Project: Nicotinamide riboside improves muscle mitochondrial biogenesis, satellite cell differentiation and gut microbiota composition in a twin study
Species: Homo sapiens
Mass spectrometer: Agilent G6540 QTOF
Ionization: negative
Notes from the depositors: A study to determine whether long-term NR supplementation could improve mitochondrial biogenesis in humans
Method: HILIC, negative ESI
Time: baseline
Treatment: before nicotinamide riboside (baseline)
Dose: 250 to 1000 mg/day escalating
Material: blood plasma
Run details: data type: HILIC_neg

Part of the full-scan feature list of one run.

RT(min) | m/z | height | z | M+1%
8.34 | 458.990 | 1.0e3 | - | -
8.34 | 368.986 | 8.9e2 | - | -
8.35 | 530.998 | 9.5e2 | - | -
8.35 | 554.998 | 9.2e2 | - | -
8.37 | 422.999 | 9.4e2 | - | -
8.37 | 424.990 | 9.2e2 | - | -
8.39 | 374.989 | 1.2e3 | - | -
8.39 | 262.994 | 1.2e3 | - | -
8.40 | 356.995 | 1.2e3 | - | -
8.40 | 368.995 | 9.5e2 | - | -
8.40 | 296.996 | 9.2e2 | - | -
8.40 | 312.993 | 8.8e2 | - | -
8.41 | 408.993 | 1.2e3 | - | -
8.41 | 452.998 | 1.0e3 | - | -
8.42 | 492.997 | 9.1e2 | - | -
8.43 | 194.989 | 1.3e3 | - | -
8.43 | 350.993 | 1.2e3 | - | -
8.44 | 391.000 | 1.1e3 | - | -
8.44 | 546.998 | 9.5e2 | - | -
8.46 | 382.998 | 1.0e3 | - | -
8.47 | 438.999 | 1.1e3 | - | -
8.47 | 522.997 | 1.0e3 | - | -
8.47 | 434.997 | 9.7e2 | - | -
8.48 | 294.987 | 1.1e3 | - | -
8.49 | 464.995 | 9.3e2 | - | -
8.51 | 484.995 | 8.9e2 | - | -
8.52 | 486.996 | 1.0e3 | - | -
8.52 | 406.992 | 9.3e2 | - | -
8.53 | 552.997 | 1.1e3 | - | -
8.54 | 438.994 | 9.2e2 | - | -
8.54 | 576.995 | 9.1e2 | - | -
8.54 | 348.994 | 9.0e2 | - | -
8.55 | 360.992 | 1.0e3 | - | -
8.55 | 354.996 | 9.6e2 | - | -
8.55 | 306.994 | 9.1e2 | - | -
8.56 | 376.988 | 1.0e3 | - | -
8.57 | 582.998 | 1.0e3 | - | -
8.57 | 420.992 | 9.1e2 | - | -
8.58 | 490.994 | 1.0e3 | - | -
8.58 | 470.998 | 9.5e2 | - | -
8.58 | 681.003 | 9.0e2 | - | -
8.59 | 600.997 | 1.0e3 | - | -
8.60 | 314.990 | 1.2e3 | - | -
8.61 | 468.993 | 1.0e3 | - | -
8.62 | 344.987 | 1.1e3 | - | -
8.62 | 458.987 | 1.0e3 | - | -
8.63 | 390.997 | 1.1e3 | - | -
8.63 | 368.995 | 1.0e3 | - | -
8.63 | 346.995 | 9.7e2 | - | -
8.63 | 587.000 | 9.5e2 | - | -
8.64 | 244.987 | 1.4e3 | - | -
8.64 | 432.993 | 9.1e2 | - | -
8.65 | 226.993 | 1.2e3 | - | -
8.65 | 406.996 | 9.1e2 | - | -
8.65 | 500.998 | 9.0e2 | - | -
8.66 | 422.996 | 1.0e3 | - | -
8.66 | 456.993 | 9.9e2 | - | -
8.66 | 631.004 | 9.5e2 | - | -
8.67 | 358.995 | 1.1e3 | - | -
8.67 | 472.997 | 9.2e2 | - | -
8.67 | 360.998 | 8.9e2 | - | -
8.69 | 468.988 | 1.0e3 | - | -
8.69 | 667.008 | 9.3e2 | - | -
8.69 | 716.999 | 9.2e2 | - | -
8.71 | 586.998 | 8.8e2 | - | -
8.73 | 440.996 | 1.3e3 | - | -
8.75 | 308.997 | 1.3e3 | - | -
8.75 | 504.997 | 1.1e3 | - | -
8.76 | 695.003 | 9.5e2 | - | -
8.77 | 338.994 | 1.2e3 | - | -
8.77 | 597.005 | 9.2e2 | - | -
8.77 | 380.998 | 9.0e2 | - | -
8.78 | 274.993 | 9.0e2 | - | -
8.78 | 276.991 | 8.9e2 | - | -
8.79 | 537.000 | 1.0e3 | - | -
8.79 | 376.993 | 9.4e2 | - | -
8.79 | 555.005 | 9.4e2 | - | -
8.80 | 590.995 | 9.7e2 | - | -
8.81 | 276.994 | 1.2e3 | - | -
8.81 | 558.996 | 8.8e2 | - | -
8.82 | 356.996 | 1.3e3 | - | -
8.82 | 294.986 | 1.2e3 | - | -
8.82 | 430.994 | 9.5e2 | - | -
8.83 | 368.992 | 1.2e3 | - | -
8.83 | 488.995 | 1.1e3 | - | -
8.83 | 452.994 | 9.5e2 | - | -
8.83 | 256.988 | 9.5e2 | - | -
8.84 | 350.997 | 1.2e3 | - | -
8.84 | 420.997 | 1.1e3 | - | -
8.84 | 518.992 | 9.7e2 | - | -
8.84 | 400.999 | 8.8e2 | - | -
8.85 | 468.993 | 1.0e3 | - | -
8.85 | 649.004 | 9.6e2 | - | -
8.86 | 300.994 | 1.1e3 | - | -
8.86 | 406.994 | 9.2e2 | - | -
8.86 | 444.994 | 9.2e2 | - | -
8.86 | 370.995 | 9.1e2 | - | -
8.90 | 526.996 | 9.8e2 | - | -
8.91 | 388.994 | 1.1e3 | - | -
8.91 | 619.004 | 9.3e2 | - | -
8.91 | 382.998 | 9.3e2 | - | -
8.92 | 374.991 | 1.3e3 | - | -
8.93 | 539.001 | 1.0e3 | - | -
8.93 | 333.000 | 9.2e2 | - | -
8.94 | 394.991 | 1.1e3 | - | -
8.94 | 464.995 | 9.8e2 | - | -
8.94 | 258.999 | 9.1e2 | - | -
8.95 | 482.996 | 1.0e3 | - | -
8.95 | 528.998 | 9.2e2 | - | -
8.95 | 631.002 | 9.1e2 | - | -
8.95 | 344.984 | 8.9e2 | - | -
8.96 | 372.996 | 9.9e2 | - | -
8.96 | 226.993 | 9.6e2 | - | -
8.96 | 659.001 | 9.4e2 | - | -
8.96 | 470.998 | 8.8e2 | - | -
8.97 | 408.994 | 1.2e3 | - | -
8.97 | 490.993 | 9.5e2 | - | -
9.02 | 417.000 | 9.9e2 | - | -
9.03 | 452.997 | 1.1e3 | - | -
9.03 | 472.993 | 1.1e3 | - | -
9.03 | 346.996 | 9.7e2 | - | -
9.03 | 422.994 | 9.0e2 | - | -
9.04 | 566.996 | 1.0e3 | - | -
9.04 | 531.009 | 8.8e2 | - | -
9.04 | 386.992 | 8.8e2 | - | -
9.05 | 598.998 | 1.0e3 | - | -
9.05 | 518.999 | 9.3e2 | - | -
9.06 | 502.999 | 8.8e2 | - | -
9.07 | 314.990 | 1.3e3 | - | -
9.08 | 426.987 | 1.4e3 | - | -
9.08 | 432.996 | 1.1e3 | - | -
9.08 | 554.998 | 9.8e2 | - | -
9.09 | 440.999 | 1.0e3 | - | -
9.09 | 368.996 | 1.0e3 | - | -
9.10 | 376.988 | 1.1e3 | - | -
9.11 | 358.996 | 1.2e3 | - | -
9.11 | 749.002 | 9.2e2 | - | -
9.12 | 458.993 | 1.1e3 | - | -
9.12 | 338.992 | 1.0e3 | - | -
9.13 | 308.998 | 1.3e3 | - | -
9.15 | 180.985 | 9.2e2 | - | -
9.15 | 348.995 | 8.9e2 | - | -
9.16 | 274.992 | 9.8e2 | - | -
9.16 | 560.997 | 8.9e2 | - | -
9.17 | 418.995 | 1.0e3 | - | -
9.17 | 318.992 | 9.1e2 | - | -
9.18 | 356.997 | 1.3e3 | - | -
9.18 | 534.997 | 9.7e2 | - | -
9.19 | 490.995 | 1.0e3 | - | -
9.19 | 450.993 | 9.6e2 | - | -
9.19 | 495.000 | 9.0e2 | - | -
9.20 | 294.985 | 1.1e3 | - | -
9.20 | 438.997 | 1.1e3 | - | -
9.20 | 218.988 | 1.0e3 | - | -
9.21 | 470.994 | 1.2e3 | - | -
9.23 | 548.996 | 9.5e2 | - | -
9.23 | 531.000 | 9.1e2 | - | -
9.24 | 391.000 | 9.9e2 | - | -
9.24 | 256.987 | 9.4e2 | - | -
9.24 | 438.997 | 9.3e2 | - | -
9.25 | 532.997 | 9.8e2 | - | -
9.25 | 370.998 | 9.6e2 | - | -
9.26 | 318.987 | 1.2e3 | - | -
9.26 | 324.992 | 1.1e3 | - | -
9.26 | 434.995 | 8.9e2 | - | -
9.27 | 500.997 | 9.6e2 | - | -
9.27 | 366.996 | 9.3e2 | - | -
9.27 | 664.997 | 8.9e2 | - | -
9.28 | 356.992 | 1.4e3 | - | -
9.28 | 508.990 | 8.9e2 | - | -
9.30 | 296.997 | 9.0e2 | - | -
9.30 | 368.986 | 8.9e2 | - | -
9.31 | 228.992 | 1.1e3 | - | -
9.31 | 426.988 | 1.0e3 | - | -
9.31 | 652.995 | 9.3e2 | - | -
9.31 | 514.997 | 9.3e2 | - | -
9.32 | 420.994 | 1.1e3 | - | -
9.32 | 670.995 | 9.1e2 | - | -
9.32 | 478.995 | 8.9e2 | - | -
9.33 | 450.992 | 1.0e3 | - | -
9.34 | 390.994 | 9.4e2 | - | -
9.34 | 250.995 | 8.9e2 | - | -
9.35 | 400.992 | 9.5e2 | - | -
9.35 | 226.981 | 8.8e2 | - | -
9.36 | 482.998 | 9.5e2 | - | -
9.36 | 454.998 | 9.4e2 | - | -
9.39 | 368.995 | 9.8e2 | - | -
9.39 | 743.011 | 9.2e2 | - | -
9.40 | 408.991 | 9.7e2 | - | -
9.40 | 534.996 | 9.0e2 | - | -
9.40 | 598.999 | 8.8e2 | - | -
9.41 | 486.998 | 1.0e3 | - | -
9.42 | 567.000 | 9.2e2 | - | -
9.43 | 448.990 | 9.7e2 | - | -
9.44 | 322.995 | 9.8e2 | - | -
9.45 | 411.000 | 1.1e3 | - | -
9.45 | 338.993 | 1.1e3 | - | -
9.45 | 262.994 | 9.1e2 | - | -
9.46 | 390.993 | 1.1e3 | - | -
9.46 | 358.993 | 9.7e2 | - | -
